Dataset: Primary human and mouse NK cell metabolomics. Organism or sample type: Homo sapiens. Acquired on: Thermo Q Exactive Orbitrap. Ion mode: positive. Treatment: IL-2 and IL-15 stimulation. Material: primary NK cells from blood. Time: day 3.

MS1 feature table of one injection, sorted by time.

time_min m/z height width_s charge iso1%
11.87 857.368 1.8e4 41 - -
11.87 532.170 1.6e4 24 - -
11.87 311.035 1.2e4 20 - -
11.87 445.164 1.2e4 28 - -
11.87 369.383 1.1e4 14 - -
11.87 289.041 1.0e4 24 - -
11.87 145.049 9.8e3 13 - -
11.87 150.077 7.6e3 62 - -
11.87 157.122 6.2e3 139 - -
11.93 659.901 2.8e4 40 - -
11.93 124.041 1.6e4 40 - -
11.93 169.122 8.6e3 163 - -
11.93 84.012 8.3e3 72 - -
11.98 220.182 8.0e3 75 - -
11.98 83.015 7.5e3 72 - -
12.04 205.198 2.8e4 47 - -
12.04 715.059 1.8e4 33 - -
12.04 220.133 1.5e4 58 - -
12.04 166.064 1.1e4 166 - -
12.04 172.097 1.1e4 13 - -
12.04 275.090 9.2e3 13 - -
12.09 143.107 1.3e4 363 - -
12.15 114.103 8.8e4 20 - -
12.15 175.106 6.9e4 20 - -
12.15 714.808 4.9e4 16 - -
12.15 180.074 4.6e4 20 - -
12.15 935.551 4.3e4 34 1 63
12.15 989.820 3.4e4 23 - -
12.15 659.746 3.3e4 44 - -
12.15 990.588 2.8e4 23 - -
12.15 937.219 2.7e4 26 - -
12.15 254.092 2.6e4 20 - -
12.15 659.978 2.4e4 20 - -
12.15 115.087 2.2e4 20 - -
12.15 133.097 1.9e4 30 - -
12.15 201.115 1.9e4 20 - -
12.15 317.059 1.5e4 16 - -
12.15 195.123 1.5e4 231 - -
12.15 936.222 1.5e4 23 3 180
12.15 138.055 9.4e3 194 - -
